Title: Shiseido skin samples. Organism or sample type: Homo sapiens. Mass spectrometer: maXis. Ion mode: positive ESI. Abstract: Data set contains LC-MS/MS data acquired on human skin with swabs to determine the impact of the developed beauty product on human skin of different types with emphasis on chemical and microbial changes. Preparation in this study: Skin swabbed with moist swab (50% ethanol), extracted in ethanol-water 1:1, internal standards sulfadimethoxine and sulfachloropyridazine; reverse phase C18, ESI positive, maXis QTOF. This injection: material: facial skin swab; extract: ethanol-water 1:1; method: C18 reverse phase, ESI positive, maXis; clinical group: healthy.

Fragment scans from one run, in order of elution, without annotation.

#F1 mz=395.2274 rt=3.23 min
* 357.212 -> 193
* 288.152 -> 237
* 276.157 -> 351
* 232.129 -> 235
* 210.117 -> 227
* 177.116 -> 185
* 166.095 -> 391
* 133.086 -> 1000
* 89.061 -> 483
* 80.054 -> 199

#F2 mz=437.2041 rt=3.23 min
* 428.848 -> 187
* 414.703 -> 792
* 414.199 -> 1000
* 409.171 -> 179
* 406.212 -> 317
* 342.385 -> 166
* 301.901 -> 164
* 251.080 -> 234
* 247.878 -> 162
* 207.053 -> 164

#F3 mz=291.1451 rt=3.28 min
* 291.150 -> 1000
* 289.126 -> 599
* 264.911 -> 537
* 262.917 -> 815
* 262.124 -> 722
* 262.076 -> 667
* 260.914 -> 611
* 233.091 -> 667
* 224.888 -> 704
* 214.903 -> 549

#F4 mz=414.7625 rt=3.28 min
* 396.880 -> 224
* 386.893 -> 240
* 350.866 -> 233
* 332.849 -> 325
* 283.173 -> 214
* 265.165 -> 227
* 210.120 -> 281
* 177.113 -> 574
* 133.086 -> 1000
* 89.061 -> 460

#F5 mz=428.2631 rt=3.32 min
* 369.382 -> 142
* 311.882 -> 119
* 221.138 -> 217
* 199.125 -> 174
* 177.112 -> 463
* 157.082 -> 128
* 134.089 -> 189
* 133.087 -> 1000
* 90.064 -> 165
* 89.059 -> 464

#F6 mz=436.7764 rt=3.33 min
* 435.235 -> 170
* 310.188 -> 161
* 239.149 -> 146
* 221.132 -> 159
* 210.118 -> 208
* 177.114 -> 609
* 166.093 -> 322
* 133.087 -> 843
* 89.060 -> 1000
* 87.046 -> 199

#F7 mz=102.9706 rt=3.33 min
* 102.969 -> 403
* 97.027 -> 103
* 88.028 -> 143
* 84.960 -> 1000

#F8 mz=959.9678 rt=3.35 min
* 959.965 -> 1000
* 957.981 -> 92
* 949.961 -> 53
* 854.167 -> 71
* 738.159 -> 48
* 615.680 -> 86
* 546.774 -> 68
* 498.972 -> 63
* 338.880 -> 55
* 129.099 -> 47

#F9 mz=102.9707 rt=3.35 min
* 102.969 -> 298
* 94.082 -> 49
* 88.049 -> 184
* 88.022 -> 299
* 84.959 -> 1000
* 79.019 -> 374

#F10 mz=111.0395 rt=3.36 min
* 101.029 -> 678
* 97.081 -> 114
* 97.027 -> 1000
* 96.009 -> 819
* 88.023 -> 731
* 85.941 -> 121
* 82.024 -> 678
* 79.016 -> 383

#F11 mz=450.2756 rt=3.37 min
* 414.864 -> 65
* 396.854 -> 57
* 283.177 -> 69
* 221.139 -> 191
* 199.119 -> 67
* 177.109 -> 276
* 133.115 -> 73
* 133.086 -> 1000
* 117.090 -> 72
* 89.062 -> 482

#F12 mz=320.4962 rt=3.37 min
* 277.095 -> 360
* 269.920 -> 384
* 263.131 -> 473
* 262.122 -> 884
* 251.079 -> 802
* 240.111 -> 538
* 233.073 -> 417
* 218.100 -> 1000
* 207.057 -> 513
* 196.088 -> 503

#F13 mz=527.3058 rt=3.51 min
* 519.005 -> 318
* 509.999 -> 353
* 507.491 -> 429
* 470.799 -> 413
* 418.697 -> 299
* 267.107 -> 323
* 254.136 -> 310
* 177.115 -> 1000
* 133.083 -> 1000
* 89.063 -> 562

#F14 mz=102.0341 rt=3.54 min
* 97.020 -> 424
* 89.026 -> 171
* 88.024 -> 907
* 84.958 -> 1000
* 79.017 -> 412

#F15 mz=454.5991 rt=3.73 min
* 439.886 -> 315
* 349.177 -> 379
* 327.201 -> 448
* 305.162 -> 334
* 283.177 -> 438
* 221.138 -> 628
* 177.113 -> 962
* 175.098 -> 273
* 133.085 -> 1000
* 89.057 -> 711

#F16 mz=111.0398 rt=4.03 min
* 105.013 -> 572
* 102.989 -> 500
* 97.028 -> 1000
* 88.027 -> 558

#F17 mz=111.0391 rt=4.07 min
* 109.035 -> 129
* 100.032 -> 412
* 99.014 -> 242
* 97.029 -> 671
* 96.011 -> 255
* 91.025 -> 278
* 88.024 -> 1000
* 87.004 -> 671
* 79.019 -> 454
* 77.999 -> 210

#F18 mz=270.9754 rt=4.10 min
* 262.922 -> 106
* 260.920 -> 187
* 252.960 -> 683
* 234.950 -> 1000
* 234.924 -> 171
* 221.922 -> 135
* 216.942 -> 265
* 212.921 -> 118
* 204.921 -> 195
* 202.951 -> 135

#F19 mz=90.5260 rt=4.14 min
* 88.262 -> 56
* 88.022 -> 1000
* 79.902 -> 154
* 79.019 -> 359

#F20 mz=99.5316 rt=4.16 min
* 97.029 -> 545
* 91.935 -> 34
* 91.030 -> 154
* 88.023 -> 1000
* 87.949 -> 140
* 87.006 -> 196
* 79.020 -> 426

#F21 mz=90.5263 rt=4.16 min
* 88.024 -> 1000
* 79.017 -> 403

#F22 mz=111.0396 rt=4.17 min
* 98.865 -> 275
* 97.029 -> 357
* 91.027 -> 322
* 88.022 -> 1000
* 79.018 -> 439

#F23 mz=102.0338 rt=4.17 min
* 97.027 -> 474
* 91.024 -> 241
* 88.023 -> 497
* 84.961 -> 1000
* 79.018 -> 503

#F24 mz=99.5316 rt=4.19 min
* 98.025 -> 117
* 97.029 -> 1000
* 91.027 -> 172
* 88.022 -> 937
* 87.003 -> 117
* 79.018 -> 505

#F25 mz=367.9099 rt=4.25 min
* 359.879 -> 413
* 350.124 -> 1000
* 348.861 -> 312
* 347.894 -> 364
* 312.840 -> 413
* 285.834 -> 295
* 280.926 -> 325
* 259.105 -> 374
* 211.960 -> 380
* 157.923 -> 279

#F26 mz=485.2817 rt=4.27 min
* 485.280 -> 1000
* 464.875 -> 119
* 448.845 -> 71
* 446.858 -> 167
* 440.822 -> 64
* 428.859 -> 114
* 404.858 -> 66
* 398.844 -> 66
* 350.870 -> 88
* 283.870 -> 78

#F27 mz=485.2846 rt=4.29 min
* 485.282 -> 1000
* 482.264 -> 163
* 464.872 -> 748
* 446.864 -> 267
* 428.850 -> 285
* 410.842 -> 235
* 392.841 -> 190
* 374.813 -> 177
* 373.176 -> 181
* 216.992 -> 163

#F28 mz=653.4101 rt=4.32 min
* 653.405 -> 1000
* 609.854 -> 99
* 565.149 -> 78
* 563.790 -> 87
* 536.804 -> 98
* 441.662 -> 76
* 437.817 -> 80
* 398.113 -> 82
* 333.067 -> 85
* 298.856 -> 91

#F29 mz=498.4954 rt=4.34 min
* 483.587 -> 1000
* 454.918 -> 750
* 446.857 -> 833
* 438.854 -> 736
* 395.488 -> 799
* 378.945 -> 868
* 320.887 -> 722
* 320.240 -> 736
* 257.870 -> 743
* 147.105 -> 722

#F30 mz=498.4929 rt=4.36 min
* 498.488 -> 1000
* 451.498 -> 306
* 429.206 -> 328
* 414.118 -> 401
* 402.983 -> 369
* 356.793 -> 318
* 328.981 -> 334
* 179.068 -> 354
* 177.113 -> 347
* 171.006 -> 360

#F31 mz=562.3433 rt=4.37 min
* 535.790 -> 266
* 518.179 -> 292
* 507.496 -> 485
* 498.494 -> 419
* 481.652 -> 261
* 469.842 -> 289
* 396.846 -> 287
* 364.337 -> 311
* 293.900 -> 273
* 103.076 -> 1000

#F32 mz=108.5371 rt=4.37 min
* 96.009 -> 734
* 89.964 -> 1000
* 88.024 -> 964
* 87.002 -> 971

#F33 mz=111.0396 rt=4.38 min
* 99.013 -> 450
* 97.028 -> 1000
* 88.024 -> 701
* 87.005 -> 416
* 79.018 -> 353

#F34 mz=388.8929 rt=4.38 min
* 388.891 -> 1000
* 387.233 -> 247
* 386.889 -> 487
* 370.889 -> 991
* 368.875 -> 469
* 352.868 -> 343
* 327.882 -> 150
* 316.851 -> 273
* 292.907 -> 208
* 123.115 -> 144

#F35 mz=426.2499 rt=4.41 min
* 413.841 -> 741
* 390.758 -> 1000
* 382.867 -> 777
* 381.875 -> 858
* 337.869 -> 875
* 245.073 -> 956
* 205.085 -> 750
* 202.945 -> 821
* 175.137 -> 875
* 103.068 -> 982

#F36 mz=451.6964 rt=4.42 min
* 441.189 -> 166
* 440.693 -> 651
* 440.189 -> 1000
* 431.184 -> 324
* 367.016 -> 216
* 311.026 -> 131
* 232.997 -> 192
* 214.988 -> 92
* 189.163 -> 152
* 175.147 -> 105

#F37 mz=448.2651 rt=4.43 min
* 448.265 -> 1000
* 445.798 -> 266
* 440.183 -> 371
* 414.860 -> 172
* 376.374 -> 175
* 360.389 -> 186
* 262.913 -> 185
* 232.996 -> 240
* 202.125 -> 186
* 177.111 -> 193

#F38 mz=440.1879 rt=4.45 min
* 440.194 -> 1000
* 438.195 -> 192
* 431.689 -> 225
* 431.178 -> 179
* 409.342 -> 179
* 367.012 -> 228
* 349.007 -> 277
* 296.838 -> 185
* 186.990 -> 200
* 110.972 -> 181

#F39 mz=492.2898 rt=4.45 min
* 492.293 -> 1000
* 489.798 -> 69
* 489.275 -> 74
* 414.819 -> 46
* 359.879 -> 44
* 207.056 -> 46
* 205.919 -> 45
* 197.090 -> 40
* 133.082 -> 49
* 103.074 -> 79

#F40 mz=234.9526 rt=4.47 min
* 234.949 -> 1000
* 232.931 -> 206
* 229.069 -> 115
* 216.944 -> 145
* 212.921 -> 134
* 211.959 -> 197
* 207.075 -> 184
* 202.951 -> 129
* 198.915 -> 227
* 193.950 -> 229

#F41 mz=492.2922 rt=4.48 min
* 492.292 -> 1000
* 489.288 -> 75
* 465.849 -> 83
* 418.213 -> 82
* 395.859 -> 79
* 361.144 -> 95
* 232.931 -> 84
* 218.070 -> 87
* 133.087 -> 131
* 103.073 -> 125

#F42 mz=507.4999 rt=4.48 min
* 507.495 -> 1000
* 505.296 -> 101
* 498.492 -> 456
* 454.928 -> 119
* 451.990 -> 69
* 343.859 -> 78
* 332.890 -> 69
* 321.143 -> 74
* 133.087 -> 131
* 103.075 -> 131

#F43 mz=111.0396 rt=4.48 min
* 100.035 -> 331
* 97.028 -> 408
* 88.024 -> 1000
* 87.001 -> 356
* 79.017 -> 419

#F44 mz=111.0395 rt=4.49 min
* 108.535 -> 134
* 99.533 -> 1000
* 98.511 -> 203
* 88.023 -> 132
* 79.016 -> 248

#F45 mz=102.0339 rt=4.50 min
* 100.036 -> 151
* 97.027 -> 142
* 88.023 -> 152
* 84.961 -> 1000

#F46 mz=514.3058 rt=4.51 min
* 514.303 -> 1000
* 511.810 -> 115
* 511.293 -> 126
* 450.822 -> 80
* 437.471 -> 107
* 418.069 -> 78
* 410.850 -> 80
* 393.293 -> 92
* 348.988 -> 74
* 133.088 -> 177

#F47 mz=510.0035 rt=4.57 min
* 508.005 -> 154
* 507.502 -> 1000
* 498.499 -> 761
* 474.259 -> 107
* 451.493 -> 202
* 404.485 -> 94
* 395.483 -> 100
* 394.782 -> 96
* 320.874 -> 95
* 95.008 -> 144

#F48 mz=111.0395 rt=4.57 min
* 97.028 -> 1000
* 92.887 -> 132
* 88.022 -> 296
* 79.016 -> 229

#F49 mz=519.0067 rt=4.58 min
* 519.006 -> 120
* 517.335 -> 137
* 507.498 -> 1000
* 498.998 -> 125
* 498.489 -> 816
* 431.944 -> 120
* 404.478 -> 114
* 320.915 -> 151
* 229.942 -> 93
* 225.788 -> 104

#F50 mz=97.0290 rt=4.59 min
* 97.031 -> 233
* 97.009 -> 1000

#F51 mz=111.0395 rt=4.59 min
* 100.029 -> 930
* 97.029 -> 1000
* 79.017 -> 798

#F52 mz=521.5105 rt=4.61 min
* 518.991 -> 85
* 516.512 -> 151
* 509.498 -> 113
* 508.494 -> 88
* 508.005 -> 232
* 507.495 -> 1000
* 498.493 -> 572
* 454.918 -> 88
* 451.499 -> 107
* 442.489 -> 182

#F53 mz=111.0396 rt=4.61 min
* 99.012 -> 795
* 97.028 -> 1000
* 96.007 -> 836
* 92.984 -> 524

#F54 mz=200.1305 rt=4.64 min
* 200.130 -> 1000
* 191.935 -> 114
* 189.141 -> 151
* 182.978 -> 161
* 173.929 -> 140
* 164.926 -> 190
* 157.996 -> 86
* 157.941 -> 76
* 148.974 -> 96
* 84.959 -> 68

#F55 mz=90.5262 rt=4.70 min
* 90.526 -> 248
* 89.020 -> 312
* 88.024 -> 1000
* 79.518 -> 465
* 79.017 -> 461

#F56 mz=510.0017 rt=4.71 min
* 508.004 -> 398
* 507.496 -> 1000
* 499.502 -> 232
* 499.002 -> 412
* 498.605 -> 254
* 498.494 -> 977
* 433.945 -> 246
* 395.487 -> 313
* 229.924 -> 259
* 103.074 -> 427

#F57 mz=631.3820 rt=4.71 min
* 631.378 -> 1000
* 629.401 -> 35
* 628.907 -> 59
* 628.860 -> 36
* 628.363 -> 33
* 275.158 -> 16
* 272.882 -> 19
* 221.141 -> 22
* 177.112 -> 21
* 103.077 -> 47

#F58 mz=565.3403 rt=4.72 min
* 565.338 -> 1000
* 563.367 -> 198
* 562.349 -> 81
* 466.820 -> 79
* 253.155 -> 83
* 161.122 -> 142
* 131.107 -> 78
* 117.093 -> 82
* 103.075 -> 85
* 85.068 -> 82

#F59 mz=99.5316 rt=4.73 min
* 97.045 -> 87
* 97.028 -> 472
* 97.008 -> 104
* 88.025 -> 1000
* 87.006 -> 246
* 80.996 -> 107
* 79.019 -> 543

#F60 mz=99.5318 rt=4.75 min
* 97.928 -> 78
* 97.028 -> 940
* 91.024 -> 222
* 90.007 -> 129
* 88.023 -> 1000
* 87.004 -> 272
* 82.012 -> 87
* 81.009 -> 135
* 79.019 -> 402
* 79.001 -> 87
